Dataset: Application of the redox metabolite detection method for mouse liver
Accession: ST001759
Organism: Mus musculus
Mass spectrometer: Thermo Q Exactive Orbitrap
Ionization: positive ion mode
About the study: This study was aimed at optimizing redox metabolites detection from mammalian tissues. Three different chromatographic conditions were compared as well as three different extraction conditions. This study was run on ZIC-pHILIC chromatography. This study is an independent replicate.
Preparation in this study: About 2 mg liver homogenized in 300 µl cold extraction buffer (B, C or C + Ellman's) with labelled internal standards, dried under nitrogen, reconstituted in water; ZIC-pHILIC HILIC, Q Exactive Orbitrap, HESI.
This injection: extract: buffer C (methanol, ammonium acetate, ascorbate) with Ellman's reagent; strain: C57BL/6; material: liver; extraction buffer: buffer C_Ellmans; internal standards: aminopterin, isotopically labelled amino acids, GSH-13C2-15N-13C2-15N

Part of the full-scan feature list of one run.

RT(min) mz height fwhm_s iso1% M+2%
8.36 236.113 3.5e4 23 - -
8.36 118.093 3.4e4 8 - -
8.36 151.112 3.2e4 26 - -
8.36 194.175 2.7e4 14 - -
8.39 118.091 1.3e5 17 - -
8.39 335.181 7.4e4 14 - -
8.39 82.065 4.9e4 14 - -
8.39 141.051 4.8e4 39 - -
8.39 228.053 4.5e4 32 - -
8.39 144.927 3.4e4 11 - -
8.39 236.998 3.3e4 20 - -
8.39 131.118 3.2e4 18 - -
8.39 147.113 3.2e4 12 - -
8.39 214.253 3.1e4 24 - -
8.41 357.213 8.5e4 35 - -
8.41 143.040 3.4e4 18 - -
8.44 180.978 5.1e4 14 - -
8.44 422.105 4.4e4 15 - -
8.44 186.149 3.0e4 9 - -
8.46 344.088 3.4e5 18 14 -
8.46 406.132 3.2e5 18 17 -
8.46 185.963 2.2e5 15 - -
8.46 193.095 4.1e4 6 - -
8.46 249.037 4.0e4 14 - -
8.49 378.150 3.6e5 15 16 17
8.49 214.032 2.4e5 18 - -
8.49 521.381 1.4e5 19 33 -
8.49 493.350 1.3e5 18 34 -
8.49 188.176 8.1e4 111 - -
8.49 74.099 7.9e4 13 - -
8.49 172.097 5.0e4 37 - -
8.49 549.413 4.8e4 14 - -
8.49 457.158 4.6e4 18 - -
8.49 216.066 4.4e4 8 - -
8.49 185.053 4.1e4 17 - -
8.49 150.112 3.7e4 27 - -
8.49 220.118 3.7e4 15 - -
8.49 116.107 3.0e4 14 - -
8.51 241.029 3.2e5 15 - -
8.51 146.165 2.3e5 51 - -
